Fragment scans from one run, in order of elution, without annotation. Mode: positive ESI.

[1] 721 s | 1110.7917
158.953 → 11, 226.955 → 100, 270.985 → 7, 294.943 → 13, 314.979 → 7, 362.880 → 12, 362.927 → 48, 430.779 → 6, 430.848 → 9, 430.913 → 71, 498.836 → 9, 498.904 → 29, 566.898 → 34, 634.854 → 7, 634.883 → 9, 702.843 → 8, 702.883 → 12, 770.757 → 7

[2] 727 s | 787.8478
135.009 → 10, 158.959 → 19, 174.949 → 8, 184.052 → 7, 184.076 → 10, 200.954 → 10, 216.927 → 9, 226.951 → 100, 243.941 → 35, 244.979 → 14, 294.924 → 5, 314.989 → 5, 362.920 → 13, 380.961 → 5, 430.867 → 5, 447.884 → 7, 447.909 → 6, 785.572 → 6

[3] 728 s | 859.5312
135.007 → 11, 158.968 → 26, 200.951 → 16, 216.924 → 11, 226.952 → 83, 244.980 → 8, 270.971 → 10, 292.298 → 10, 312.933 → 7, 336.927 → 7, 362.930 → 19, 420.886 → 7, 430.904 → 15, 515.903 → 11, 542.491 → 9, 666.478 → 12, 725.567 → 12, 859.535 → 100

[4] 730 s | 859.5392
107.971 → 3, 158.963 → 5, 184.076 → 4, 200.948 → 6, 216.929 → 4, 226.953 → 18, 243.938 → 6, 270.985 → 3, 292.307 → 4, 294.931 → 3, 542.486 → 13, 593.280 → 3, 666.478 → 13, 667.474 → 7, 725.561 → 13, 726.579 → 4, 857.522 → 10, 859.538 → 100

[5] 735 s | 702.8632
125.001 → 1, 158.968 → 19, 184.076 → 51, 185.075 → 3, 200.956 → 1, 226.953 → 100, 227.957 → 4, 294.934 → 3, 362.879 → 2, 362.926 → 12, 430.917 → 4

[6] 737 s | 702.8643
125.002 → 2, 158.967 → 19, 184.076 → 67, 185.080 → 4, 200.954 → 2, 226.952 → 100, 227.955 → 3, 228.959 → 2, 294.938 → 4, 336.929 → 1, 362.923 → 9, 363.926 → 1, 430.912 → 4

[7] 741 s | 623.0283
280.896 → 9, 282.894 → 7, 290.923 → 8, 331.960 → 11, 351.960 → 13, 371.970 → 8, 393.972 → 24, 413.982 → 10, 415.964 → 13, 455.989 → 14, 475.991 → 38, 477.988 → 34, 478.993 → 9, 539.929 → 14, 540.002 → 100, 541.013 → 9, 558.008 → 33, 623.025 → 92

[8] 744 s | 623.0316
125.997 → 8, 269.936 → 6, 289.943 → 9, 331.942 → 8, 351.963 → 7, 352.942 → 6, 393.973 → 24, 413.977 → 15, 415.975 → 13, 455.987 → 17, 457.983 → 6, 475.995 → 28, 477.988 → 42, 478.987 → 7, 540.006 → 99, 541.011 → 13, 558.016 → 29, 623.032 → 100

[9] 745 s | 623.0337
289.944 → 9, 291.938 → 8, 329.959 → 6, 331.955 → 14, 333.954 → 6, 351.960 → 9, 353.957 → 8, 393.969 → 25, 413.972 → 17, 415.970 → 15, 455.981 → 21, 457.978 → 8, 475.994 → 20, 477.986 → 44, 540.003 → 100, 541.005 → 11, 558.014 → 40, 623.032 → 82

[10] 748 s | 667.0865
290.928 → 3, 314.085 → 3, 324.387 → 3, 413.961 → 4, 477.994 → 5, 540.008 → 14, 621.873 → 5, 622.031 → 100, 622.922 → 4, 623.031 → 15, 624.041 → 3

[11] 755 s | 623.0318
269.940 → 6, 289.945 → 7, 291.940 → 5, 331.956 → 14, 351.959 → 9, 353.955 → 6, 393.969 → 24, 413.978 → 17, 415.966 → 12, 455.986 → 21, 457.980 → 8, 475.992 → 26, 477.990 → 40, 478.981 → 6, 540.006 → 100, 541.005 → 9, 558.019 → 33, 623.030 → 84

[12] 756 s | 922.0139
257.150 → 5, 301.137 → 7, 621.902 → 10, 644.676 → 5, 658.506 → 6, 671.560 → 6, 677.978 → 7, 922.019 → 100

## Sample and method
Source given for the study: animalia
Acquired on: maXis
Preparation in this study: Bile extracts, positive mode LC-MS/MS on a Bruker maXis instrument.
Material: bile
Method: positive mode LC-MS/MS, maXis
Data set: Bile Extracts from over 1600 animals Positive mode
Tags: Bile Acids, Animals, Bile Salts
Accession: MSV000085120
